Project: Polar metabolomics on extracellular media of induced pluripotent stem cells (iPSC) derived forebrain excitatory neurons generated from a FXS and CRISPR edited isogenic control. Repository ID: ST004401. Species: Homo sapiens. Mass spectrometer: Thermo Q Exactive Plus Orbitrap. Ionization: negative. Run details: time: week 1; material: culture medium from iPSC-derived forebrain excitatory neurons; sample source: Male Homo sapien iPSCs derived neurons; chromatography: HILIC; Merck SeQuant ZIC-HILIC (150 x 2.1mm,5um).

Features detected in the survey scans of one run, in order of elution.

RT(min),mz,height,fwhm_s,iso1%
14.30,215.093,4.4e4,19,-
14.30,169.051,4.1e4,44,-
14.30,98.035,3.9e4,39,-
14.30,115.029,3.9e4,20,-
14.30,104.024,3.7e4,17,-
14.30,230.068,3.6e4,6,-
14.30,144.019,3.5e4,6,-
14.30,126.030,3.5e4,17,-
14.30,189.041,3.5e4,10,-
14.30,97.003,3.2e4,10,-
14.30,182.056,3.2e4,16,-
14.30,227.068,3.1e4,6,-
14.30,72.992,3.1e4,10,-
14.30,155.045,3.0e4,10,-
14.30,141.030,3.0e4,9,-
14.30,257.116,2.9e4,9,-
14.35,74.992,1.9e5,30,-
14.35,118.926,1.3e5,45,-
14.37,132.983,4.7e4,93,-
14.37,144.066,3.7e4,71,-
14.37,94.971,2.9e4,19,-
14.42,136.051,3.0e5,10,-
14.42,130.040,2.3e5,9,-
14.42,128.034,1.8e5,6,-
14.42,143.035,5.0e4,7,-
14.42,170.046,4.4e4,16,-
14.42,218.068,4.3e4,7,-
14.42,182.046,3.4e4,19,-
14.42,108.032,3.0e4,22,-
14.42,254.105,2.9e4,7,-
14.44,189.041,2.9e4,7,-
14.47,121.028,2.0e5,20,-
14.49,99.925,1.3e5,126,-
14.49,116.932,3.6e4,15,-
14.54,128.034,2.3e5,39,-
14.56,151.039,3.3e4,30,-
14.56,135.944,3.0e4,55,-
14.56,192.919,2.9e4,46,-
14.59,134.046,2.5e5,35,-
14.59,132.019,5.4e4,12,-
14.59,164.065,3.8e4,10,-
14.59,140.977,3.0e4,102,-
14.61,82.028,1.8e5,17,-
14.61,138.019,6.9e4,529,-
14.61,172.051,3.3e4,13,-
14.61,91.930,3.0e4,22,-
14.64,141.066,3.1e4,32,-
14.66,116.931,3.3e4,12,-
14.73,91.021,1.3e5,62,-
14.76,91.930,3.0e4,12,-
14.78,136.051,1.8e5,9,-
14.78,94.003,4.5e4,6,-
14.81,217.073,3.3e4,17,-
14.85,93.000,3.1e4,33,-
14.88,94.992,2.1e5,104,-
14.88,225.089,7.8e4,4,-
14.88,241.084,5.3e4,9,-
14.88,211.073,5.2e4,35,-
14.88,243.100,4.8e4,10,-
14.88,219.088,4.0e4,15,-
14.88,246.100,3.3e4,3,-
14.88,223.073,2.9e4,10,-
14.88,143.035,2.9e4,16,-
14.90,121.051,3.0e5,36,-
14.90,82.028,2.1e5,13,-
14.90,201.078,1.1e5,29,-
14.90,117.020,7.5e4,9,-
14.90,94.003,6.6e4,4,-
14.90,203.093,5.2e4,62,-
14.90,98.035,4.4e4,10,-
14.90,180.077,4.1e4,10,-
14.90,217.073,4.1e4,7,-
14.90,149.035,3.9e4,28,-
14.90,170.046,3.4e4,12,-
14.93,121.028,2.1e5,25,-
14.95,123.901,3.2e4,28,-
15.00,76.969,2.9e5,13,-
15.00,136.051,1.9e5,6,-
15.05,102.018,2.9e4,46,-
15.07,114.933,2.8e5,20,-
15.07,137.046,3.6e4,7,-
15.07,141.066,3.2e4,6,-
15.10,94.003,7.1e4,16,-
15.10,205.073,5.1e4,16,-
15.10,116.923,4.3e4,60,-
15.10,149.035,4.2e4,7,-
15.10,135.067,4.0e4,10,-
15.10,152.001,3.9e4,20,-
15.10,104.034,3.0e4,10,-
15.12,156.066,3.0e4,39,-
15.15,134.046,2.5e5,10,-
15.15,227.108,3.2e4,37,-
15.19,128.034,1.9e5,7,-
15.19,116.932,3.8e4,12,-
15.19,151.039,3.5e4,68,-
15.24,94.992,2.3e5,20,-
15.24,119.034,3.1e4,33,-
15.24,112.984,3.1e4,10,-
15.27,98.023,2.7e5,74,-
15.27,111.019,2.6e5,28,-
15.27,134.046,2.5e5,6,-
15.27,150.066,2.1e5,19,-
15.27,81.044,1.9e5,17,-
15.27,134.071,9.1e4,6,-
15.27,228.089,8.7e4,3,-
15.27,159.030,6.3e4,9,-
15.27,162.078,5.5e4,9,-
15.27,142.040,5.4e4,6,-
15.27,84.019,5.2e4,6,-
15.27,230.105,4.7e4,3,-
15.27,151.061,4.7e4,10,-
15.27,180.077,4.3e4,10,-
15.27,94.040,4.2e4,4,-
15.27,79.029,4.0e4,17,-
15.27,220.084,3.9e4,4,-
15.27,149.054,3.6e4,17,-
15.27,116.924,3.6e4,6,-
15.27,123.030,3.5e4,9,-
15.27,141.066,3.5e4,9,-
15.27,75.993,3.5e4,12,-
15.27,176.057,3.4e4,16,-
15.27,199.073,2.9e4,7,-
15.29,116.923,4.5e4,20,-
15.31,128.034,2.1e5,54,-
15.36,116.931,3.8e4,13,-
15.39,134.046,2.6e5,12,-
15.39,150.066,1.9e5,6,-
15.39,156.056,6.7e4,15,-
15.39,116.939,3.2e4,6,-
15.39,282.111,3.0e4,3,-
15.39,257.116,2.9e4,4,-
15.44,115.920,3.5e4,35,-
15.48,76.969,2.9e5,13,-
15.48,94.992,2.4e5,15,-
15.51,152.046,9.5e4,32,-
15.51,134.071,6.9e4,35,-
15.51,162.078,5.8e4,17,-
15.51,174.078,5.6e4,22,-
15.51,226.073,5.6e4,7,-
15.51,96.055,5.5e4,49,-
15.51,230.105,5.2e4,6,-
15.51,203.057,5.2e4,12,-
15.51,148.062,5.2e4,15,-
15.51,142.040,5.1e4,13,-
15.51,185.046,5.0e4,13,-
15.51,218.068,4.3e4,20,-
15.51,176.082,4.0e4,10,-
15.51,143.035,4.0e4,19,-
15.51,153.030,3.6e4,22,-
15.51,219.088,3.4e4,16,-
15.51,168.041,3.3e4,19,-
15.51,207.088,3.2e4,19,-
15.51,72.992,3.0e4,19,-
15.53,121.028,2.1e5,29,-
15.53,214.073,1.0e5,17,-
15.53,147.030,8.4e4,12,-
15.53,200.094,8.0e4,15,-
15.53,160.062,7.2e4,23,-
15.53,159.030,6.8e4,12,-
15.53,241.084,5.6e4,9,-
15.53,155.035,5.1e4,30,-
15.53,147.055,4.0e4,10,-
15.53,215.093,3.9e4,15,-
15.53,132.039,3.8e4,15,-
15.53,180.077,3.7e4,10,-
15.53,269.116,3.6e4,6,-
15.53,192.077,3.5e4,12,-
15.53,189.041,3.4e4,12,-
15.53,104.034,3.0e4,52,-
15.56,90.026,3.0e4,39,-
15.58,94.992,2.3e5,10,-
15.58,116.923,4.4e4,12,-
15.61,137.046,4.3e4,19,-
15.61,84.019,3.6e4,16,-
15.61,126.030,3.3e4,16,-
15.63,115.014,3.9e4,10,-
15.63,116.932,3.8e4,7,-
15.63,126.019,3.6e4,22,-
15.65,146.965,2.0e5,75,-
15.65,220.101,3.2e4,6,-
15.68,172.970,3.2e4,17,-
15.70,126.935,2.8e5,4,-
15.70,232.084,4.7e4,10,-
15.70,223.073,3.2e4,10,-
15.75,116.923,4.2e4,32,-
15.75,164.939,3.5e4,83,-
15.82,91.021,1.3e5,55,-
15.87,121.028,2.1e5,20,-
15.87,116.932,3.7e4,15,-
15.87,192.919,3.2e4,13,-
15.90,74.992,2.0e5,80,-
15.92,190.062,4.9e4,22,-
15.92,229.084,4.5e4,12,-
15.92,137.046,4.1e4,13,-
15.92,148.062,4.1e4,19,-
15.92,76.003,3.8e4,6,-
15.92,207.088,3.7e4,7,-
15.92,104.024,3.5e4,13,-
15.92,220.084,3.4e4,13,-
15.92,259.095,3.4e4,4,-
15.92,79.029,3.3e4,25,-
15.92,94.040,3.1e4,10,-
15.92,231.089,3.0e4,7,-
15.92,227.068,3.0e4,7,-
15.94,134.046,2.6e5,7,9
15.94,146.965,2.3e5,9,-
15.94,125.023,4.4e4,19,-
15.94,84.019,3.3e4,15,-
16.04,76.969,2.7e5,19,-
16.04,76.003,3.7e4,9,-
16.04,131.070,3.0e4,17,-
16.06,121.028,2.0e5,7,-
16.06,143.107,1.7e5,26,-
16.06,158.071,5.2e4,9,-
16.06,141.030,4.1e4,12,-
16.06,146.046,4.1e4,9,-
16.06,94.040,3.7e4,10,-
16.06,137.054,3.7e4,10,-
16.06,147.055,3.6e4,26,-
16.06,97.003,3.5e4,9,-
16.06,119.034,3.4e4,15,-
16.06,126.019,3.0e4,9,-
16.06,207.088,2.9e4,6,-
16.09,94.003,8.1e4,12,-
16.09,159.030,5.9e4,25,-
16.09,146.054,5.0e4,26,-
16.09,172.051,4.5e4,26,-
16.09,143.035,4.5e4,10,-
16.09,176.057,3.8e4,10,-
16.09,117.045,3.6e4,9,-
16.09,123.030,3.4e4,12,-
16.09,149.054,3.3e4,36,-
16.09,189.041,3.2e4,19,-
16.11,84.019,4.4e4,9,-
16.11,219.088,3.5e4,12,-
16.11,155.045,2.9e4,23,-
16.14,74.992,1.7e5,12,-
16.16,134.046,2.7e5,16,-
16.16,172.970,3.2e4,30,-
16.16,140.977,3.2e4,7,-
16.21,94.992,2.7e5,32,-
16.21,116.932,3.7e4,17,-
16.21,187.097,3.0e4,9,-
16.23,215.093,4.3e4,9,-
16.23,188.093,3.2e4,9,-
16.23,163.050,3.2e4,13,-
16.23,140.071,3.2e4,23,-
16.23,227.068,2.9e4,6,-
16.26,108.019,2.6e5,9,-
16.26,117.020,9.1e4,9,-
16.26,134.071,6.2e4,12,-
16.26,137.046,5.2e4,9,-
16.26,98.035,4.8e4,19,-
16.26,217.073,4.7e4,23,-
16.26,177.041,4.5e4,10,-
16.26,170.046,4.2e4,29,-
16.26,176.082,4.1e4,20,-
16.26,79.029,3.6e4,7,-
16.26,153.030,3.5e4,15,-
16.26,118.003,3.4e4,16,-
16.26,168.041,3.2e4,15,-
16.28,116.923,3.8e4,19,-
16.33,136.051,3.0e5,9,-
16.33,176.057,5.0e4,10,-
16.33,172.051,4.3e4,10,-
16.33,212.057,3.7e4,12,-
16.33,256.084,3.6e4,4,-
16.33,186.067,2.9e4,9,-
16.36,134.046,2.6e5,6,-
